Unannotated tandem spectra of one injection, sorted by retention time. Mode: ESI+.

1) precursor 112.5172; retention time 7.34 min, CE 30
(42.0338, 222);(70.9913, 124);(79.9966, 999);(80.9954, 143);(84.9944, 441);(85.9930, 55);(89.0019, 493);(90.0008, 81);(92.0056, 191);(93.9998, 42);(98.9974, 120);(101.0109, 81)

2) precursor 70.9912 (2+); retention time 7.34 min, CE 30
(46.1497, 971);(48.2517, 969);(54.8540, 915);(55.5684, 908);(105.9698, 999);(111.8273, 949)

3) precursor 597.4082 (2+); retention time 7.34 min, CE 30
(133.0859, 277);(135.1169, 32);(155.0706, 53);(177.1117, 76);(204.1021, 173);(205.1050, 45);(309.2786, 999);(310.2826, 150)

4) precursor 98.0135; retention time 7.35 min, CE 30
(56.9648, 999);(70.0650, 42)

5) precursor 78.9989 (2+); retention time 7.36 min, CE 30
(43.6921, 870);(44.0881, 881);(47.9661, 884);(50.5041, 999);(87.7440, 958)

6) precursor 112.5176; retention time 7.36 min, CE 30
(42.0338, 203);(70.9914, 123);(79.9967, 999);(80.9954, 144);(84.9944, 394);(85.9934, 52);(89.0019, 400);(90.0006, 69);(92.0058, 165);(94.0001, 48);(98.9974, 108);(101.0112, 69)

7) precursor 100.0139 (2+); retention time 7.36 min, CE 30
(46.8747, 746);(59.0605, 999);(89.3765, 549);(152.3728, 646)

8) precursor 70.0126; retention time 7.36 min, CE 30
(49.9035, 915);(51.2525, 999);(64.7180, 942)

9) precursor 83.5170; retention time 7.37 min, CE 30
(42.0338, 999)

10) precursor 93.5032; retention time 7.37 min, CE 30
(42.0338, 34);(53.0185, 93);(62.0238, 999);(67.0216, 92);(71.0291, 903);(81.9959, 51);(82.0138, 99)

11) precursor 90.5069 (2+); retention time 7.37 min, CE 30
(67.6143, 588);(78.9993, 999);(79.4979, 539);(88.0042, 463);(93.7717, 572);(103.3593, 535)

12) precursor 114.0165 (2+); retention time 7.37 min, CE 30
(72.9902, 87);(80.9954, 85);(81.4973, 66);(81.9954, 519);(86.9931, 97);(90.0007, 76);(90.5027, 53);(91.0006, 385);(92.5034, 144);(93.0054, 175);(93.5033, 999);(94.0051, 62);(101.5087, 85);(102.0105, 145);(102.5085, 653);(103.0102, 43);(114.0166, 736);(119.9570, 37);(121.9569, 124);(134.5297, 53);(139.9673, 92);(144.9722, 76)

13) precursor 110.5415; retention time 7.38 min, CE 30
(42.0338, 182);(69.9937, 138);(78.9990, 999);(83.9968, 406);(88.0043, 395);(91.0064, 60);(93.0019, 47);(97.9999, 117)

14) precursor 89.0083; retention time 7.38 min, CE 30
(72.0445, 336);(72.0807, 151);(89.0082, 999)

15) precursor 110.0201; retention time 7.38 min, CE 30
(42.0338, 302);(68.9933, 36);(69.9936, 139);(77.9984, 109);(78.9989, 999);(83.9967, 255);(87.0037, 42);(88.0042, 584);(89.0082, 527);(98.0005, 31);(98.0135, 124);(110.0200, 67)

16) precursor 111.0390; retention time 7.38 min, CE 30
(42.0338, 187);(69.9937, 127);(78.9990, 999);(79.9966, 31);(83.9968, 482);(88.0042, 463);(91.0065, 144);(93.0019, 58);(97.9999, 108);(100.0120, 81)

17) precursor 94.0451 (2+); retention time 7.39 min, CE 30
(53.0185, 62);(62.0238, 543);(62.5244, 70);(67.0217, 37);(71.0291, 601);(71.5298, 83);(73.5318, 917);(74.0325, 134);(81.9959, 75);(82.0137, 43);(82.5371, 845);(82.9941, 38);(83.0378, 139);(94.0451, 999);(102.5526, 35);(114.0173, 33);(114.5583, 65)

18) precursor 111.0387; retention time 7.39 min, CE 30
(42.0339, 190);(69.9937, 155);(78.9990, 999);(79.9967, 70);(83.9968, 418);(88.0043, 457);(91.0064, 140);(93.0022, 38);(97.9998, 112);(100.0123, 78)

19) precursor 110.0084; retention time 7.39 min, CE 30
(42.0338, 372);(68.9933, 83);(69.9936, 124);(77.9986, 379);(78.9990, 999);(82.9965, 55);(83.9968, 228);(87.0039, 140);(88.0043, 667);(89.0083, 550);(90.0084, 42);(98.0007, 35);(98.0136, 159)

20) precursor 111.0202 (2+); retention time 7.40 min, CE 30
(69.9936, 73);(78.9990, 446);(79.4973, 36);(83.9968, 201);(88.0042, 194);(90.5069, 999);(91.0071, 60);(91.5046, 71);(97.9998, 43);(99.5122, 511);(100.0119, 46);(100.5098, 37);(111.0202, 480);(115.9641, 121);(133.9746, 46);(138.9801, 70)

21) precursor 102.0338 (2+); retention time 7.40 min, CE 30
(49.4993, 44);(56.9648, 76);(61.0073, 999);(61.5090, 38);(70.0126, 724);(70.5145, 31);(79.0179, 154);(81.5206, 627);(82.0225, 41);(90.5259, 130);(102.0338, 115)

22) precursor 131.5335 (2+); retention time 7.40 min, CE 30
(69.9936, 43);(78.9990, 166);(83.9968, 42);(86.0964, 44);(88.0042, 82);(90.5069, 999);(91.0089, 63);(91.5046, 104);(99.5122, 548);(100.0141, 34);(100.5099, 63);(111.0202, 590);(111.5219, 50);(112.0178, 68);(115.9641, 52);(131.5334, 40);(138.9800, 38)

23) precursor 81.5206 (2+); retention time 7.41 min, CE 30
(54.0340, 311);(54.2416, 329);(61.0073, 999);(70.0125, 561);(81.5205, 538);(85.4355, 276);(111.5467, 281)

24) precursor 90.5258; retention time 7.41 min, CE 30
(44.0495, 999);(49.0419, 235);(55.9550, 253)

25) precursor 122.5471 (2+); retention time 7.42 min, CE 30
(58.5046, 37);(61.0073, 494);(70.0126, 897);(70.5145, 38);(79.0179, 422);(81.5205, 999);(82.0225, 55);(90.5258, 479);(91.0277, 33);(102.0338, 547);(102.5356, 37);(122.5471, 59)

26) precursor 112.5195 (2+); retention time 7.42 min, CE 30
(70.9914, 59);(79.9967, 461);(80.9953, 56);(84.9944, 197);(89.0019, 290);(90.0006, 36);(91.5046, 999);(92.0059, 102);(92.5034, 131);(98.9974, 40);(100.5099, 521);(101.0112, 63);(101.5086, 82);(112.5190, 62);(117.9594, 131);(132.5314, 34);(135.9702, 65);(140.9756, 82)

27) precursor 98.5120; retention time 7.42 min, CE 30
(56.9648, 999);(70.0652, 121);(71.0491, 86)

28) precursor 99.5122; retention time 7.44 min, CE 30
(49.0052, 617);(55.0180, 700);(58.0290, 780);(69.0333, 999);(72.0811, 691);(77.9026, 715)

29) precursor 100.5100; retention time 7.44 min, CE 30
(59.0604, 999);(60.0444, 137)

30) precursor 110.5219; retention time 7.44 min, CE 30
(42.0338, 217);(68.9934, 70);(69.9937, 112);(77.9987, 283);(78.9990, 999);(82.9967, 92);(83.9967, 320);(87.0040, 97);(88.0042, 483);(91.0074, 51);(93.0020, 65);(97.9997, 80)

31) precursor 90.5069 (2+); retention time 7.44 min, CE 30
(44.0496, 999);(61.6631, 135);(66.4071, 120);(88.0043, 139)

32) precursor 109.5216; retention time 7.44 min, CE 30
(42.0338, 241);(68.9934, 166);(77.0010, 57);(77.9987, 999);(82.9965, 134);(87.0040, 509);(89.0083, 428);(90.0085, 43);(98.0136, 155)

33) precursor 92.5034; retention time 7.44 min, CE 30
(41.2438, 999);(85.0502, 964)

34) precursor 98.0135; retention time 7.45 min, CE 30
(55.0543, 75);(56.9648, 999);(70.0651, 213)

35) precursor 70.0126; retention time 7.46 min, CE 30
(46.5566, 999)

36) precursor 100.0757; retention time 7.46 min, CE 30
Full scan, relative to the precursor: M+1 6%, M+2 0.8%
(59.0603, 11);(100.0756, 999)

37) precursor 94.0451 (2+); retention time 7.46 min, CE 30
(53.0188, 66);(54.0339, 38);(62.0238, 693);(62.5244, 68);(67.0216, 37);(71.0291, 670);(71.5297, 118);(73.5318, 987);(74.0323, 150);(81.9959, 86);(82.0138, 60);(82.5371, 999);(82.9943, 57);(83.0380, 163);(91.0012, 59);(94.0451, 982);(114.0177, 31);(114.5585, 78)

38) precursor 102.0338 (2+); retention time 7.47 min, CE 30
(49.4993, 69);(56.9648, 92);(58.5046, 38);(61.0073, 922);(61.5090, 34);(70.0126, 999);(70.5145, 38);(79.0179, 294);(81.5206, 702);(82.0226, 40);(90.5258, 208);(102.0338, 130)

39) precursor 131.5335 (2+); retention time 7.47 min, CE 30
(69.9936, 39);(78.9989, 155);(86.0964, 254);(88.0042, 182);(90.5069, 999);(91.0088, 62);(91.5046, 115);(99.5122, 822);(100.0141, 47);(100.5098, 96);(111.0201, 973);(111.5219, 80);(112.0177, 100);(115.9639, 43);(131.5334, 82);(133.9745, 35);(138.9800, 47)

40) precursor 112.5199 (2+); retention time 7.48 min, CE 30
(70.9912, 57);(79.9966, 560);(80.4978, 37);(80.9953, 73);(84.9944, 139);(89.0019, 405);(89.5029, 37);(90.0005, 56);(91.5046, 999);(92.0058, 107);(92.5033, 156);(98.9974, 31);(100.5099, 675);(101.0110, 77);(101.5086, 88);(112.5191, 77);(117.9594, 144);(132.5310, 36);(135.9701, 90);(140.9755, 83)

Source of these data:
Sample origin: Lacticaseibacillus casei
MS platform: Thermo Orbitrap Exploris 120
Time: 2 hours
Material: bacterial cells
Medium: MRS
Genotype: wild type
Dose: 1.5 mM
Treatment: hydrogen peroxide oxidative stress
Method: positive ion mode, reversed phase
Title: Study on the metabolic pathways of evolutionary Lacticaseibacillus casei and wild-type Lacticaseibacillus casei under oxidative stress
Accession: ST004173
